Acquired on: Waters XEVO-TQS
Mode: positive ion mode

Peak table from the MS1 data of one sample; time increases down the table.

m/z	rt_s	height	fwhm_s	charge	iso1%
60.420	497	2.1e7	12	-	-
60.484	497	1.9e7	14	-	-
55.937	497	1.7e7	14	-	-
138.553	497	1.7e7	10	-	-
56.129	497	1.7e7	18	-	-
55.745	497	1.7e7	20	-	-
56.001	497	1.6e7	14	-	-
55.873	497	1.6e7	12	-	-
119.404	497	1.5e7	41	-	-
55.681	497	1.5e7	10	-	-
55.809	497	1.4e7	12	-	-
116.458	497	1.2e7	8	-	-
163.464	497	1.0e7	12	-	-
113.448	497	1.0e7	12	-	-
161.607	497	1.0e7	8	-	-
156.164	497	9.9e6	57	-	-
126.385	497	9.9e6	31	-	-
141.178	497	9.9e6	63	-	-
161.863	497	9.8e6	27	-	-
103.138	497	9.6e6	14	-	-
83.668	497	9.3e6	29	-	-
102.305	497	9.1e6	24	-	-
139.321	497	9.1e6	14	-	-
155.716	497	9.0e6	27	-	-
127.025	497	8.9e6	49	-	-
301.077	497	8.9e6	33	-	-
158.982	497	8.8e6	22	-	-
116.010	497	8.7e6	22	-	-
125.232	497	8.4e6	24	-	-
103.266	497	8.3e6	24	-	-
56.321	499	1.6e7	8	-	-
61.381	499	1.5e7	12	-	-
127.666	499	1.3e7	92	-	-
83.348	499	1.2e7	18	-	-
157.637	499	1.1e7	92	-	-
73.805	499	1.1e7	8	-	-
97.438	499	1.1e7	10	-	-
219.177	499	1.1e7	33	-	-
101.857	499	1.1e7	45	-	-
59.267	499	1.1e7	8	-	-
112.296	499	1.0e7	18	-	-
83.284	499	1.0e7	16	-	-
141.050	499	1.0e7	90	-	-
72.204	499	1.0e7	16	-	-
155.844	499	1.0e7	131	-	-
143.356	499	9.7e6	35	-	-
111.976	499	9.6e6	90	-	-
147.390	499	9.1e6	29	-	-
115.306	499	9.0e6	20	-	-
146.046	499	9.0e6	31	-	-
82.708	499	8.9e6	18	-	-
139.706	499	8.8e6	53	-	-
111.847	499	8.8e6	14	-	-
155.652	499	8.6e6	29	-	-
116.138	499	8.4e6	27	-	-
98.591	499	7.9e6	27	-	-
59.523	501	2.2e7	16	-	-
56.065	501	1.8e7	12	-	-
56.257	501	1.4e7	12	-	-
59.459	501	1.3e7	10	-	-
84.309	501	1.2e7	20	-	-
82.772	501	1.2e7	39	-	-
145.533	501	1.2e7	12	-	-
84.373	501	1.2e7	8	-	-
74.126	501	1.2e7	16	-	-
171.085	501	1.2e7	110	-	-
82.836	501	1.2e7	165	-	-
59.331	501	1.2e7	10	-	-
132.725	501	1.2e7	67	-	-
116.266	501	1.1e7	29	-	-
111.527	501	1.1e7	14	-	-
118.188	501	1.0e7	63	-	-
119.340	501	1.0e7	12	-	-
122.158	501	1.0e7	24	-	-
158.405	501	9.8e6	10	-	-
140.922	501	9.7e6	139	-	-
160.391	501	9.6e6	33	-	-
158.918	501	9.5e6	31	-	-
141.307	501	9.5e6	41	-	-
161.927	501	9.5e6	27	-	-
99.807	501	9.2e6	57	-	-
160.327	501	9.2e6	24	-	-
156.932	501	8.9e6	16	-	-
147.454	501	8.9e6	10	-	-
127.346	501	8.9e6	24	-	-
145.597	501	8.7e6	12	-	-
279.690	501	8.7e6	57	-	-
124.976	501	8.6e6	29	-	-
144.252	501	8.3e6	29	-	-
116.074	501	8.1e6	29	-	-
283.148	501	8.0e6	33	-	-
160.262	503	1.1e7	24	-	-
159.814	503	1.0e7	33	-	-
144.316	503	9.0e6	16	-	-
283.084	507	1.0e7	8	-	-
219.049	509	7.7e6	10	-	-
117.547	519	2.0e7	16	-	-
56.065	519	1.8e7	12	-	-
56.001	519	1.7e7	14	-	-
55.809	519	1.7e7	12	-	-
55.681	519	1.4e7	10	-	-
97.438	519	1.3e7	10	-	-
120.621	519	1.3e7	88	-	-
59.459	519	1.2e7	8	-	-
115.114	519	1.1e7	169	-	-
146.814	519	1.1e7	63	-	-
116.202	519	1.1e7	80	-	-
156.356	519	1.0e7	24	-	-
159.110	519	1.0e7	80	-	-
74.254	519	9.8e6	12	-	-
73.805	519	9.8e6	18	-	-
161.992	519	9.6e6	57	-	-
146.110	519	9.4e6	45	-	-
157.060	519	9.3e6	18	-	-
113.448	519	8.6e6	8	-	-
128.819	519	8.3e6	29	-	-
83.284	521	1.4e7	12	-	-
111.527	521	1.3e7	16	-	-
98.398	521	1.3e7	33	-	-
71.948	521	1.3e7	8	-	-
145.533	521	1.3e7	14	-	-
160.455	521	1.2e7	10	-	-
129.267	521	1.2e7	39	-	-
55.616	521	1.2e7	10	-	-
179.538	521	1.2e7	33	-	-
115.178	521	1.1e7	247	-	-
59.331	521	1.1e7	8	-	-
117.611	521	1.1e7	14	-	-
158.405	521	1.1e7	57	-	-
130.420	521	1.1e7	12	-	-
143.228	521	1.0e7	124	-	-
85.269	521	9.9e6	33	-	-
127.153	521	9.9e6	20	-	-
82.772	521	9.9e6	12	-	-
130.484	521	9.7e6	10	-	-
133.430	521	9.6e6	10	-	-
121.390	521	9.5e6	8	-	-
176.656	521	9.4e6	33	-	-
146.686	521	9.4e6	22	-	-
100.192	521	9.4e6	18	-	-
103.138	521	9.2e6	27	-	-
129.395	521	9.1e6	29	-	-
145.789	521	9.0e6	45	-	-
155.780	521	8.6e6	31	-	-
59.011	521	8.5e6	8	-	-
126.961	521	8.2e6	20	-	-
157.189	521	8.2e6	12	-	-
171.341	521	8.1e6	18	-	-
84.757	521	8.1e6	14	-	-
96.349	523	2.0e7	14	-	-
60.420	523	2.0e7	12	-	-
56.129	523	1.7e7	35	-	-
99.359	523	1.4e7	14	-	-
55.745	523	1.4e7	14	-	-
56.257	523	1.3e7	14	-	-
87.511	523	1.2e7	10	-	-
177.425	523	1.1e7	120	-	-
160.198	523	1.1e7	35	-	-
137.400	523	1.1e7	12	-	-
102.177	523	1.1e7	71	-	-
116.394	523	1.1e7	12	-	-
126.385	523	1.0e7	12	-	-
156.292	523	1.0e7	65	-	-
162.184	523	1.0e7	39	-	-
128.498	523	1.0e7	14	-	-
146.238	523	1.0e7	37	-	-
127.282	523	1.0e7	114	-	-
88.087	523	9.8e6	61	-	-
116.266	523	9.6e6	16	-	-
142.267	523	9.5e6	33	-	-
131.444	523	9.2e6	8	-	-
116.330	523	9.1e6	12	-	-
140.346	523	9.1e6	24	-	-
145.982	523	8.9e6	77	-	-
144.509	523	8.3e6	12	-	-
140.794	523	8.1e6	14	-	-
56.321	525	1.5e7	10	-	-
126.833	525	8.8e6	31	-	-
142.011	525	8.4e6	18	-	-
171.405	525	7.9e6	20	-	-
132.213	525	7.7e6	24	-	-
278.538	529	1.2e7	10	-	-
282.956	529	8.3e6	10	-	-
122.030	531	8.6e6	10	-	-
142.780	531	8.4e6	33	-	-
109.030	531	7.7e6	8	-	-
219.113	533	9.9e6	10	-	-
218.985	533	9.0e6	8	-	-
101.985	533	7.4e6	10	-	-
283.148	535	7.7e6	10	-	-
100.256	539	1.1e7	10	-	-
161.863	539	1.0e7	29	-	-
219.305	539	9.4e6	55	-	-
174.095	539	8.8e6	22	-	-
125.040	539	8.7e6	31	-	-
138.489	541	2.0e7	16	-	-
60.420	541	2.0e7	12	-	-
60.484	541	1.9e7	16	-	-
120.557	541	1.9e7	14	-	-
56.001	541	1.6e7	16	-	-
55.681	541	1.4e7	12	-	-
56.257	541	1.3e7	10	-	-
162.568	541	1.3e7	102	-	-
84.309	541	1.2e7	31	-	-
88.151	541	1.2e7	33	-	-
97.694	541	1.1e7	165	-	-
116.074	541	1.1e7	24	-	-
133.430	541	1.1e7	12	-	-
132.661	541	1.0e7	57	-	-
160.455	541	1.0e7	12	-	-
130.676	541	9.9e6	61	-	-
138.681	541	9.5e6	59	-	-
74.318	541	9.1e6	8	-	-
71.884	541	9.0e6	12	-	-
126.961	541	8.2e6	22	-	-
73.677	541	8.0e6	20	-	-
59.523	543	2.1e7	14	-	-
130.420	543	1.5e7	10	-	-
59.331	543	1.4e7	8	-	-
59.459	543	1.3e7	8	-	-
59.395	543	1.2e7	8	-	-
118.252	543	1.1e7	47	-	-
157.637	543	1.1e7	45	-	-
171.277	543	1.1e7	57	-	-
141.243	543	1.1e7	98	-	-
119.340	543	1.0e7	10	-	-
146.174	543	1.0e7	47	-	-
144.509	543	9.7e6	10	-	-
128.498	543	9.7e6	8	-	-
112.296	543	9.6e6	16	-	-
116.138	543	9.4e6	29	-	-
82.772	543	9.4e6	49	-	-
160.262	543	9.3e6	43	-	-
126.385	543	9.1e6	10	-	-
114.921	543	9.0e6	35	-	-
128.562	543	8.7e6	14	-	-
171.341	543	8.7e6	29	-	-
142.267	543	8.6e6	14	-	-
87.447	545	2.2e7	14	-	-
56.065	545	1.8e7	12	-	-
61.381	545	1.7e7	12	-	-
55.809	545	1.5e7	14	-	-
55.745	545	1.5e7	10	-	-
56.193	545	1.4e7	12	-	-
59.139	545	1.2e7	8	-	-
74.190	545	1.2e7	41	-	-
73.805	545	1.1e7	53	-	-
83.284	545	1.1e7	39	-	-
170.957	545	1.1e7	153	-	-
192.218	545	1.1e7	304	-	-
74.254	545	1.1e7	10	-	-
127.218	545	1.0e7	33	-	-
177.489	545	9.8e6	10	-	-
159.814	545	9.4e6	24	-	-
162.312	545	9.4e6	18	-	-
131.444	545	9.1e6	12	-	-
131.893	545	8.8e6	33	-	-
143.868	545	8.8e6	27	-	-
219.434	545	8.1e6	33	-	-
130.612	545	8.0e6	27	-	-
87.959	548	1.0e7	35	-	-
146.750	548	9.6e6	110	-	-
283.212	550	7.7e6	12	-	-
301.269	552	7.3e6	10	-	-
278.538	554	9.5e6	10	-	-
282.764	554	7.5e6	10	-	-
98.655	556	9.5e6	57	-	-
219.049	556	7.5e6	10	-	-
301.205	558	7.1e6	10	-	-
143.932	562	1.2e7	59	-	-
161.927	562	1.0e7	24	-	-
218.985	562	7.8e6	31	-	-
142.203	562	7.7e6	33	-	-
117.547	564	2.2e7	16	-	-
60.420	564	2.0e7	12	-	-
56.065	564	1.7e7	12	-	-
59.459	564	1.5e7	8	-	-
87.511	564	1.3e7	31	-	-
163.464	564	1.2e7	33	-	-
59.395	564	1.2e7	8	-	-
85.205	564	1.2e7	20	-	-
130.420	564	1.1e7	14	-	-
85.269	564	1.1e7	31	-	-
116.458	564	1.1e7	10	-	-
179.538	564	1.1e7	33	-	-
140.922	564	1.1e7	69	-	-
112.104	564	1.1e7	94	-	-
149.120	564	1.0e7	33	-	-
113.448	564	1.0e7	8	-	-
142.139	564	9.9e6	29	-	-
160.455	564	9.9e6	8	-	-
146.622	564	9.7e6	16	-	-
146.238	564	8.8e6	27	-	-
159.814	564	8.5e6	16	-	-
116.010	564	8.4e6	29	-	-
218.921	564	8.0e6	31	-	-
138.489	566	2.2e7	14	-	-
55.873	566	1.7e7	18	-	-
55.745	566	1.5e7	14	-	-
55.681	566	1.5e7	12	-	-
55.937	566	1.5e7	12	-	-
128.434	566	1.3e7	14	-	-
74.190	566	1.2e7	10	-	-
98.398	566	1.2e7	33	-	-
161.607	566	1.1e7	33	-	-
116.330	566	1.0e7	27	-	-
138.809	566	1.0e7	27	-	-
99.935	566	9.8e6	31	-	-
122.158	566	9.8e6	27	-	-
143.228	566	9.8e6	22	-	-
73.741	566	9.8e6	18	-	-
142.908	566	9.7e6	47	-	-
144.124	566	9.2e6	20	-	-
159.878	566	9.1e6	41	-	-
140.858	566	8.9e6	73	-	-
130.548	566	8.7e6	14	-	-
100.320	566	8.6e6	16	-	-
146.110	566	8.6e6	27	-	-
103.138	566	8.5e6	37	-	-
125.232	566	8.4e6	24	-	-
174.159	566	8.2e6	31	-	-
60.548	568	2.0e7	16	-	-
56.193	568	1.9e7	12	-	-
56.001	568	1.8e7	12	-	-
55.809	568	1.5e7	12	-	-
74.126	568	1.5e7	16	-	-
56.321	568	1.5e7	10	-	-
138.553	568	1.4e7	18	-	-
55.616	568	1.3e7	8	-	-
97.438	568	1.3e7	10	-	-
73.998	568	1.3e7	12	-	-
99.359	568	1.2e7	12	-	-
171.021	568	1.1e7	467	-	-
59.331	568	1.1e7	10	-	-
145.533	568	1.1e7	10	-	-
72.012	568	1.1e7	29	-	-
84.885	568	1.1e7	39	-	-
59.267	568	9.7e6	8	-	-
128.883	568	9.6e6	67	-	-
144.316	568	9.4e6	39	-	-
143.996	568	9.4e6	65	-	-
112.680	568	8.9e6	31	-	-
119.340	568	8.9e6	12	-	-
101.921	568	8.7e6	18	-	-
129.395	568	8.7e6	16	-	-
146.686	568	8.5e6	18	-	-
122.222	568	8.2e6	22	-	-
129.715	568	8.1e6	27	-	-
95.516	570	9.3e6	82	-	-
99.807	570	9.2e6	14	-	-
300.885	574	7.6e6	10	-	-
301.205	576	8.7e6	14	-	-
219.369	576	8.0e6	10	-	-
282.892	576	6.9e6	10	-	-
282.956	578	7.9e6	10	-	-
283.084	580	1.0e7	10	-	-
301.141	580	8.3e6	10	-	-
60.420	586	2.1e7	12	-	-
56.193	586	1.5e7	12	-	-
55.616	586	1.4e7	8	-	-
55.681	586	1.3e7	14	-	-
133.430	586	1.2e7	33	-	-
131.444	586	1.1e7	10	-	-
121.390	586	1.0e7	10	-	-
174.031	586	9.9e6	16	-	-
73.998	586	9.7e6	10	-	-
127.089	586	8.6e6	16	-	-
56.129	588	1.7e7	14	-	-
59.459	588	1.3e7	12	-	-
74.190	588	1.2e7	14	-	-
59.395	588	1.2e7	8	-	-
70.091	588	1.1e7	8	-	-
119.340	588	1.1e7	10	-	-
59.331	588	1.1e7	8	-	-
142.011	588	1.0e7	22	-	-
130.484	588	9.7e6	27	-	-
58.947	588	9.7e6	8	-	-
59.203	588	9.7e6	8	-	-
192.410	588	9.0e6	20	-	-
95.196	588	7.8e6	10	-	-
143.868	588	7.5e6	20	-	-
97.374	590	2.2e7	14	-	-
55.809	590	1.8e7	12	-	-
138.553	590	1.3e7	12	-	-
56.257	590	1.3e7	12	-	-
97.438	590	1.2e7	12	-	-
161.607	590	1.1e7	10	-	-
177.489	590	1.0e7	10	-	-
140.858	590	1.0e7	14	-	-
160.455	590	9.8e6	10	-	-
141.307	590	9.7e6	43	-	-
101.985	590	9.3e6	20	-	-
88.151	592	1.1e7	37	-	-
